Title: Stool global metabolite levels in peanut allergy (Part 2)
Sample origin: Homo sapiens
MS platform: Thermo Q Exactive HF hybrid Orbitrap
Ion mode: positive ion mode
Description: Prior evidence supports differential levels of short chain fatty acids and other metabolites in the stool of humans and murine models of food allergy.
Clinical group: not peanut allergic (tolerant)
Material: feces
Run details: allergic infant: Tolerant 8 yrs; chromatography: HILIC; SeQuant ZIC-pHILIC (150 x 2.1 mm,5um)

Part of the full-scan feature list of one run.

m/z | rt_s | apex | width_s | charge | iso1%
220.1377 | 395 | 4.7e5 | 10 | - | -
349.1585 | 395 | 4.3e5 | 33 | 1 | 19
231.0845 | 395 | 3.5e5 | 17 | - | -
198.0762 | 395 | 1.9e5 | 12 | - | -
268.1191 | 395 | 1.9e5 | 15 | - | -
209.1030 | 395 | 1.8e5 | 10 | - | -
180.0884 | 395 | 1.6e5 | 6 | - | -
181.1076 | 395 | 1.4e5 | 7 | - | -
278.1222 | 395 | 1.4e5 | 59 | - | -
199.0717 | 395 | 1.2e5 | 19 | - | -
224.0927 | 395 | 1.1e5 | 14 | - | -
200.1033 | 396 | 5.1e5 | 20 | - | -
168.0328 | 396 | 3.6e5 | 14 | - | -
201.0876 | 396 | 3.0e5 | 16 | - | -
192.0658 | 396 | 2.9e5 | 21 | - | -
234.1332 | 396 | 2.7e5 | 22 | - | -
253.0921 | 396 | 2.6e5 | 19 | - | -
227.1033 | 396 | 2.3e5 | 14 | - | -
276.1540 | 396 | 2.2e5 | 28 | - | -
159.0769 | 396 | 2.0e5 | 14 | - | -
198.0954 | 396 | 1.6e5 | 10 | - | -
139.0182 | 396 | 1.3e5 | 24 | - | -
90.0556 | 398 | 2.9e5 | 27 | - | -
241.1168 | 398 | 2.8e5 | 16 | - | -
234.1346 | 398 | 2.5e5 | 17 | - | -
253.0940 | 398 | 2.4e5 | 16 | - | -
276.1566 | 398 | 2.4e5 | 21 | - | -
115.0699 | 398 | 1.9e5 | 8 | - | -
209.0923 | 398 | 1.5e5 | 21 | - | -
249.1253 | 398 | 1.4e5 | 18 | - | -
242.1504 | 398 | 1.3e5 | 24 | - | -
283.1300 | 398 | 1.2e5 | 11 | - | -
154.0866 | 399 | 4.8e5 | 18 | - | -
218.1020 | 399 | 4.2e5 | 27 | - | -
167.0698 | 399 | 3.3e5 | 12 | - | -
173.0923 | 399 | 3.1e5 | 46 | - | -
201.0870 | 399 | 2.4e5 | 23 | - | -
250.1295 | 399 | 2.3e5 | 24 | - | -
188.1285 | 399 | 2.2e5 | 12 | - | -
290.1246 | 399 | 1.9e5 | 36 | - | -
187.1085 | 399 | 1.9e5 | 11 | - | -
189.0871 | 399 | 1.7e5 | 17 | - | -
271.1300 | 399 | 1.6e5 | 20 | - | -
258.1460 | 399 | 1.4e5 | 17 | - | -
161.0811 | 399 | 1.3e5 | 22 | - | -
325.1769 | 399 | 1.2e5 | 8 | - | -
263.1228 | 399 | 1.1e5 | 22 | - | -
141.0956 | 400 | 3.1e5 | 7 | - | -
256.1301 | 400 | 2.3e5 | 36 | - | -
250.1274 | 400 | 2.2e5 | 21 | - | -
373.2826 | 400 | 2.1e5 | 44 | - | -
231.1348 | 400 | 2.1e5 | 27 | - | -
269.1228 | 400 | 1.8e5 | 16 | - | -
213.1241 | 400 | 1.6e5 | 14 | - | -
184.0612 | 400 | 1.6e5 | 14 | - | -
238.1195 | 400 | 1.3e5 | 18 | - | -
241.0890 | 400 | 1.2e5 | 14 | - | -
228.0988 | 402 | 1.7e5 | 10 | - | -
100.0399 | 402 | 1.5e5 | 12 | - | -
296.1120 | 402 | 1.3e5 | 21 | - | -
182.1027 | 402 | 1.2e5 | 15 | - | -
198.0767 | 402 | 1.2e5 | 11 | - | -
185.1109 | 403 | 5.2e5 | 13 | - | -
242.1029 | 403 | 4.8e5 | 7 | - | -
194.0849 | 403 | 4.6e5 | 13 | - | -
175.1080 | 403 | 4.6e5 | 20 | - | -
256.0938 | 403 | 3.2e5 | 24 | - | -
268.1166 | 403 | 2.1e5 | 24 | - | -
204.0871 | 403 | 2.1e5 | 14 | - | -
184.0605 | 403 | 1.8e5 | 20 | - | -
143.1182 | 403 | 1.8e5 | 10 | - | -
269.1253 | 403 | 1.8e5 | 25 | - | -
211.0716 | 403 | 1.6e5 | 7 | - | -
111.0444 | 403 | 1.5e5 | 14 | - | -
268.1270 | 403 | 1.2e5 | 10 | - | -
223.0938 | 403 | 1.2e5 | 6 | - | -
259.1111 | 403 | 1.2e5 | 20 | - | -
237.1587 | 403 | 1.1e5 | 24 | - | -
187.1077 | 404 | 3.5e5 | 12 | - | -
213.0875 | 404 | 2.5e5 | 13 | - | -
247.1089 | 404 | 2.1e5 | 7 | - | -
96.0686 | 404 | 1.7e5 | 5 | - | -
184.1083 | 404 | 1.4e5 | 14 | - | -
296.1588 | 404 | 1.4e5 | 19 | - | -
170.0927 | 404 | 1.3e5 | 14 | - | -
289.0891 | 404 | 1.2e5 | 23 | - | -
296.1139 | 404 | 1.2e5 | 16 | - | -
234.0773 | 404 | 1.2e5 | 31 | - | -
140.6681 | 406 | 3.6e5 | 7 | - | -
226.0811 | 406 | 2.9e5 | 10 | - | -
256.1280 | 406 | 2.4e5 | 46 | - | -
237.1605 | 406 | 2.2e5 | 16 | - | -
118.0866 | 406 | 2.2e5 | 20 | - | -
146.9807 | 406 | 2.2e5 | 13 | - | -
350.1440 | 406 | 2.1e5 | 13 | - | -
161.0924 | 406 | 2.0e5 | 16 | - | -
212.1133 | 406 | 1.8e5 | 18 | - | -
154.0977 | 406 | 1.6e5 | 8 | - | -
547.1934 | 406 | 1.3e5 | 26 | - | -
101.0714 | 406 | 1.2e5 | 11 | - | -
241.1188 | 406 | 1.2e5 | 16 | - | -
180.1596 | 406 | 1.2e5 | 41 | - | -
273.1905 | 406 | 1.2e5 | 14 | - | -
141.1259 | 408 | 3.5e5 | 9 | - | -
284.1348 | 408 | 3.2e5 | 17 | - | -
331.0982 | 408 | 2.6e5 | 22 | - | -
236.1125 | 408 | 2.4e5 | 17 | - | -
200.1035 | 408 | 2.2e5 | 11 | - | -
216.1336 | 408 | 2.2e5 | 16 | - | -
217.0689 | 408 | 2.1e5 | 8 | - | -
115.0697 | 408 | 1.7e5 | 8 | - | -
179.0817 | 408 | 1.7e5 | 24 | - | -
298.1380 | 408 | 1.6e5 | 9 | - | -
145.0976 | 408 | 1.4e5 | 10 | - | -
222.0879 | 408 | 1.4e5 | 27 | - | -
154.0501 | 408 | 1.3e5 | 8 | - | -
146.1177 | 409 | 6.5e5 | 17 | - | -
168.0149 | 409 | 6.0e5 | 14 | - | -
141.0477 | 409 | 5.2e5 | 6 | - | -
226.0831 | 409 | 3.9e5 | 11 | - | -
257.1505 | 409 | 3.8e5 | 20 | - | -
136.0870 | 409 | 3.7e5 | 6 | - | -
202.1080 | 409 | 2.9e5 | 6 | - | -
247.1066 | 409 | 2.7e5 | 11 | - | -
214.1077 | 409 | 2.7e5 | 31 | - | -
331.1014 | 409 | 2.4e5 | 16 | - | -
86.0970 | 409 | 2.1e5 | 37 | - | -
77.9423 | 409 | 1.7e5 | 27 | - | -
114.0911 | 409 | 1.6e5 | 9 | - | -
86.3628 | 409 | 1.5e5 | 24 | - | -
327.1471 | 409 | 1.5e5 | 12 | - | -
141.4637 | 410 | 4.7e5 | 8 | - | -
546.1929 | 410 | 4.1e5 | 26 | - | -
152.0377 | 410 | 3.3e5 | 14 | - | -
100.0763 | 410 | 3.2e5 | 14 | - | -
241.1021 | 410 | 3.0e5 | 16 | - | -
281.1480 | 410 | 2.5e5 | 23 | - | -
306.1669 | 410 | 2.4e5 | 11 | - | -
272.1140 | 410 | 2.0e5 | 30 | - | -
326.1807 | 410 | 1.9e5 | 28 | - | -
96.2251 | 410 | 1.9e5 | 20 | - | -
546.1883 | 412 | 5.1e5 | 28 | - | -
273.1431 | 412 | 4.9e5 | 23 | - | -
284.1325 | 412 | 4.4e5 | 17 | - | -
256.0915 | 412 | 4.2e5 | 22 | - | -
185.1111 | 412 | 4.1e5 | 12 | - | -
204.0868 | 412 | 3.5e5 | 11 | - | -
269.1479 | 412 | 3.4e5 | 11 | - | -
199.0829 | 412 | 3.2e5 | 11 | - | -
300.3376 | 412 | 3.0e5 | 24 | - | -
244.1301 | 412 | 3.0e5 | 15 | - | -
82.0529 | 412 | 2.3e5 | 19 | - | -
216.1350 | 412 | 2.2e5 | 26 | - | -
333.1755 | 412 | 2.0e5 | 28 | - | -
107.8784 | 412 | 1.6e5 | 24 | - | -
68.0499 | 412 | 1.2e5 | 10 | - | -
259.0788 | 412 | 1.1e5 | 61 | - | -
136.0871 | 414 | 3.4e5 | 9 | - | -
294.1532 | 414 | 3.3e5 | 18 | - | -
81.0451 | 414 | 3.2e5 | 9 | - | -
163.1330 | 414 | 3.0e5 | 9 | - | -
281.1507 | 414 | 2.7e5 | 20 | - | -
351.1753 | 414 | 2.6e5 | 9 | - | -
140.5443 | 414 | 2.2e5 | 11 | - | -
141.1675 | 414 | 1.9e5 | 19 | - | -
123.0553 | 414 | 1.2e5 | 12 | - | -
273.1453 | 415 | 6.5e5 | 17 | - | -
208.0645 | 415 | 6.4e5 | 19 | - | -
98.0970 | 415 | 5.2e5 | 12 | - | -
257.1482 | 415 | 3.3e5 | 20 | - | -
141.0305 | 415 | 3.0e5 | 23 | - | -
269.1501 | 415 | 2.8e5 | 23 | - | -
236.1135 | 415 | 2.7e5 | 4 | - | -
306.1641 | 415 | 2.6e5 | 12 | - | -
70.6960 | 415 | 1.1e5 | 23 | - | -
208.0635 | 416 | 6.1e5 | 19 | - | -
114.0918 | 416 | 4.8e5 | 20 | - | -
244.1278 | 416 | 3.0e5 | 20 | - | -
188.1280 | 416 | 2.7e5 | 7 | - | -
140.7899 | 416 | 2.1e5 | 19 | - | -
107.8827 | 416 | 2.0e5 | 11 | - | -
141.4338 | 418 | 3.9e5 | 16 | - | -
137.0683 | 418 | 3.8e5 | 17 | - | -
103.0546 | 418 | 3.5e5 | 7 | - | -
346.1981 | 418 | 3.3e5 | 11 | - | -
97.0766 | 418 | 2.8e5 | 12 | - | -
232.1170 | 418 | 2.6e5 | 13 | - | -
544.1740 | 418 | 1.4e5 | 25 | - | -
140.6696 | 420 | 6.9e5 | 14 | - | -
175.1102 | 420 | 5.1e5 | 17 | - | -
326.0367 | 420 | 2.9e5 | 10 | - | -
107.8803 | 420 | 2.3e5 | 16 | - | -
86.3638 | 420 | 1.4e5 | 20 | - | -
77.9443 | 420 | 1.3e5 | 17 | - | -
141.3425 | 420 | 1.2e5 | 27 | - | -
140.6993 | 421 | 6.1e5 | 8 | - | -
192.1230 | 421 | 5.6e5 | 7 | - | -
256.0824 | 421 | 5.5e5 | 21 | - | -
121.0843 | 421 | 4.7e5 | 12 | - | -
224.0908 | 421 | 2.3e5 | 24 | - | -
131.0494 | 421 | 1.4e5 | 15 | - | -
121.7860 | 421 | 1.3e5 | 26 | - | -
77.8137 | 421 | 1.1e5 | 24 | - | -
138.0549 | 422 | 5.2e5 | 19 | - | -
123.0557 | 422 | 4.3e5 | 7 | - | -
166.1247 | 422 | 3.9e5 | 10 | - | -
140.5446 | 422 | 3.5e5 | 10 | - | -
317.1806 | 422 | 3.0e5 | 9 | - | -
141.5900 | 422 | 3.0e5 | 21 | - | -
347.1914 | 422 | 2.8e5 | 14 | - | -
77.9434 | 422 | 2.5e5 | 7 | - | -
96.2268 | 422 | 2.5e5 | 13 | - | -
236.1832 | 422 | 2.2e5 | 10 | - | -
77.7913 | 422 | 1.3e5 | 12 | - | -
281.1242 | 422 | 1.3e5 | 20 | - | -
320.1965 | 422 | 1.2e5 | 12 | - | -
77.7569 | 422 | 1.2e5 | 24 | - | -
251.1239 | 423 | 4.8e5 | 13 | - | -
189.0733 | 423 | 3.5e5 | 11 | - | -
253.1283 | 423 | 2.9e5 | 36 | - | -
278.1156 | 423 | 2.6e5 | 10 | - | -
107.8817 | 423 | 2.6e5 | 11 | - | -
149.0235 | 423 | 2.5e5 | 11 | - | -
96.2277 | 423 | 2.2e5 | 8 | - | -
121.7882 | 423 | 2.1e5 | 17 | - | -
86.3651 | 423 | 2.0e5 | 14 | - | -
68.0500 | 423 | 1.5e5 | 12 | - | -
184.4826 | 423 | 1.2e5 | 17 | - | -
189.1240 | 425 | 6.6e5 | 9 | - | -
103.0548 | 425 | 4.7e5 | 11 | - | -
70.0658 | 425 | 4.2e5 | 11 | - | -
834.3732 | 425 | 4.0e5 | 49 | 1 | 68
230.1018 | 425 | 3.2e5 | 21 | - | -
409.1692 | 425 | 2.3e5 | 9 | - | -
77.8244 | 425 | 1.2e5 | 21 | - | -
832.3581 | 426 | 4.9e5 | 48 | 1 | 64
251.1260 | 426 | 4.1e5 | 13 | - | -
387.2703 | 426 | 3.5e5 | 20 | - | -
324.1280 | 426 | 2.8e5 | 20 | - | -
133.0319 | 426 | 2.5e5 | 7 | - | -
171.0767 | 427 | 4.2e5 | 28 | - | -
216.0865 | 427 | 4.1e5 | 12 | - | -
287.1227 | 427 | 3.1e5 | 9 | - | -
379.2943 | 427 | 3.1e5 | 14 | - | -
202.1074 | 427 | 3.0e5 | 12 | - | -
253.1175 | 427 | 3.0e5 | 7 | - | -
152.1283 | 427 | 2.8e5 | 16 | - | -
247.1282 | 427 | 2.2e5 | 12 | - | -
154.0534 | 427 | 1.9e5 | 7 | - | -
178.0537 | 427 | 1.9e5 | 5 | - | -
233.1127 | 427 | 1.9e5 | 36 | - | -
254.1244 | 427 | 1.8e5 | 23 | - | -
379.1711 | 427 | 1.7e5 | 7 | - | -
289.1390 | 427 | 1.7e5 | 12 | - | -
184.1185 | 429 | 5.4e5 | 11 | - | -
169.0846 | 429 | 4.9e5 | 11 | - | -
359.2637 | 429 | 4.8e5 | 44 | - | -
174.1128 | 429 | 4.2e5 | 12 | - | -
232.0205 | 429 | 3.3e5 | 13 | - | -
137.0750 | 429 | 2.9e5 | 12 | - | -
201.1237 | 429 | 2.9e5 | 14 | - | -
273.1455 | 429 | 2.7e5 | 12 | - | -
337.1602 | 429 | 2.5e5 | 13 | - | -
236.0660 | 429 | 2.4e5 | 22 | - | -
346.1954 | 429 | 2.2e5 | 14 | - | -
241.1287 | 429 | 2.1e5 | 17 | - | -
318.1815 | 429 | 2.1e5 | 8 | - | -
347.1939 | 429 | 2.0e5 | 10 | - | -
273.1072 | 429 | 1.9e5 | 8 | - | -
303.1663 | 429 | 1.7e5 | 7 | - | -
312.1520 | 429 | 1.6e5 | 9 | - | -
274.1390 | 429 | 1.6e5 | 4 | - | -
339.1537 | 429 | 1.5e5 | 10 | - | -
237.0881 | 430 | 4.4e5 | 16 | - | -
156.0659 | 430 | 4.1e5 | 19 | - | -
214.1191 | 430 | 2.7e5 | 20 | - | -
154.0724 | 430 | 2.6e5 | 7 | - | -
116.0906 | 430 | 2.5e5 | 10 | - | -
234.0967 | 430 | 2.4e5 | 31 | - | -
242.1124 | 430 | 2.3e5 | 16 | - | -
133.0321 | 430 | 2.2e5 | 13 | - | -
204.0866 | 430 | 2.2e5 | 8 | - | -
171.1495 | 430 | 2.0e5 | 16 | - | -
227.1034 | 430 | 1.8e5 | 9 | - | -
223.1441 | 430 | 1.8e5 | 25 | - | -
193.1265 | 430 | 1.7e5 | 17 | - | -
289.0905 | 430 | 1.5e5 | 5 | - | -
238.1068 | 430 | 1.4e5 | 11 | - | -
239.1381 | 430 | 1.3e5 | 6 | - | -
231.1338 | 430 | 1.3e5 | 9 | - | -
329.1825 | 430 | 1.3e5 | 9 | - | -
138.0429 | 431 | 4.7e5 | 11 | - | -
218.1017 | 431 | 4.5e5 | 8 | - | -
253.1183 | 431 | 4.0e5 | 13 | - | -
114.0554 | 431 | 3.5e5 | 17 | - | -
200.0921 | 431 | 3.4e5 | 17 | - | -
189.0738 | 431 | 3.2e5 | 8 | - | -
287.1252 | 431 | 2.5e5 | 17 | - | -
213.0979 | 431 | 2.2e5 | 22 | - | -
224.1279 | 431 | 2.0e5 | 12 | - | -
277.1159 | 431 | 1.7e5 | 12 | - | -
107.0495 | 431 | 1.6e5 | 5 | - | -
337.1633 | 431 | 1.6e5 | 13 | - | -
163.1331 | 431 | 1.6e5 | 25 | - | -
258.1538 | 431 | 1.4e5 | 12 | - | -
234.0763 | 431 | 1.3e5 | 20 | - | -
134.0812 | 431 | 1.3e5 | 5 | - | -
237.0860 | 433 | 3.6e5 | 18 | - | -
175.1080 | 433 | 3.2e5 | 28 | - | -
230.1033 | 433 | 2.9e5 | 13 | - | -
184.0973 | 433 | 2.8e5 | 20 | - | -
262.1660 | 433 | 2.7e5 | 9 | - | -
266.1247 | 433 | 2.6e5 | 32 | - | -
146.9807 | 433 | 2.2e5 | 23 | - | -
126.0553 | 433 | 2.1e5 | 10 | - | -
233.1143 | 433 | 2.1e5 | 7 | - | -
153.0662 | 433 | 1.8e5 | 12 | - | -
315.1650 | 433 | 1.7e5 | 19 | - | -
268.1266 | 433 | 1.6e5 | 17 | - | -
202.1083 | 433 | 1.5e5 | 13 | - | -
224.0927 | 433 | 1.4e5 | 19 | - | -
195.0880 | 433 | 1.3e5 | 8 | - | -
263.1130 | 433 | 1.3e5 | 12 | - | -
233.1485 | 433 | 1.3e5 | 18 | - | -
239.1023 | 433 | 1.3e5 | 10 | - | -
144.9823 | 434 | 5.2e5 | 57 | - | -
148.0606 | 434 | 4.6e5 | 20 | - | -
146.1178 | 434 | 3.9e5 | 27 | - | -
132.0660 | 434 | 3.6e5 | 21 | - | -
154.0727 | 434 | 2.6e5 | 10 | - | -
227.1012 | 434 | 2.5e5 | 6 | - | -
241.1271 | 434 | 2.1e5 | 30 | - | -
154.0868 | 434 | 1.8e5 | 12 | - | -
202.0711 | 434 | 1.7e5 | 12 | - | -
211.0723 | 434 | 1.7e5 | 15 | - | -
167.0374 | 434 | 1.5e5 | 8 | - | -
232.0218 | 434 | 1.5e5 | 9 | - | -
204.1231 | 434 | 1.4e5 | 16 | - | -
439.1588 | 434 | 1.3e5 | 8 | - | -
213.1238 | 434 | 1.3e5 | 6 | - | -
222.0794 | 434 | 1.2e5 | 8 | - | -
261.0933 | 435 | 4.0e5 | 8 | - | -
116.0708 | 435 | 3.4e5 | 13 | - | -
164.0921 | 435 | 3.3e5 | 21 | - | -
157.0612 | 435 | 3.0e5 | 15 | - | -
253.1306 | 435 | 2.8e5 | 30 | - | -
237.1223 | 435 | 2.5e5 | 19 | - | -
262.1641 | 435 | 2.4e5 | 14 | - | -
186.1126 | 435 | 2.2e5 | 18 | - | -
253.1195 | 435 | 2.0e5 | 15 | - | -
387.2735 | 435 | 2.0e5 | 19 | - | -
243.0777 | 435 | 2.0e5 | 15 | - | -
180.0658 | 435 | 1.9e5 | 19 | - | -
190.0980 | 435 | 1.8e5 | 8 | - | -
233.1508 | 435 | 1.8e5 | 7 | - | -
242.1146 | 435 | 1.8e5 | 19 | - | -
224.1290 | 435 | 1.6e5 | 10 | - | -
317.1834 | 435 | 1.6e5 | 23 | - | -
196.0585 | 435 | 1.5e5 | 10 | - | -
331.1018 | 435 | 1.4e5 | 27 | - | -
206.1216 | 435 | 1.3e5 | 12 | - | -
333.1785 | 435 | 1.2e5 | 9 | - | -
100.1127 | 435 | 1.2e5 | 8 | - | -
118.0656 | 435 | 1.2e5 | 16 | - | -
231.1340 | 435 | 1.2e5 | 16 | - | -
180.1365 | 435 | 1.2e5 | 10 | - | -
260.0662 | 435 | 1.1e5 | 13 | - | -
155.0454 | 436 | 7.2e5 | 16 | - | -
240.1240 | 436 | 3.5e5 | 19 | - | -
245.1142 | 436 | 3.1e5 | 33 | 1 | 24
266.1221 | 436 | 1.7e5 | 43 | - | -
242.1034 | 436 | 1.4e5 | 21 | - | -
107.0498 | 436 | 1.2e5 | 13 | - | -
104.0712 | 439 | 6.5e5 | 25 | - | -
228.0972 | 439 | 3.9e5 | 23 | 1 | 13
228.0987 | 439 | 3.8e5 | 16 | 1 | 13
245.1122 | 439 | 3.1e5 | 40 | - | -
115.0758 | 439 | 2.7e5 | 15 | - | -
114.0555 | 439 | 2.5e5 | 16 | - | -
174.0227 | 439 | 2.2e5 | 7 | - | -
204.1240 | 439 | 1.4e5 | 8 | - | -
142.0498 | 439 | 1.4e5 | 11 | - | -
201.1238 | 439 | 1.2e5 | 15 | - | -
114.0918 | 440 | 5.4e5 | 27 | - | -
147.0654 | 440 | 5.1e5 | 22 | - | -
236.0677 | 440 | 2.8e5 | 15 | - | -
259.1276 | 440 | 2.5e5 | 26 | - | -
237.1244 | 440 | 2.4e5 | 22 | - | -
247.1494 | 440 | 1.7e5 | 25 | - | -
217.1539 | 440 | 1.1e5 | 26 | - | -
183.0766 | 442 | 4.1e5 | 12 | - | -
238.1540 | 442 | 2.1e5 | 21 | - | -
170.0816 | 442 | 1.5e5 | 23 | - | -
202.0719 | 442 | 1.3e5 | 17 | - | -
138.0192 | 442 | 1.3e5 | 16 | - | -
296.1504 | 443 | 5.1e5 | 26 | 1 | 17
183.0771 | 443 | 3.0e5 | 19 | - | -
257.1507 | 443 | 2.9e5 | 21 | - | -
215.1394 | 443 | 2.5e5 | 13 | - | -
159.1133 | 443 | 1.2e5 | 14 | - | -
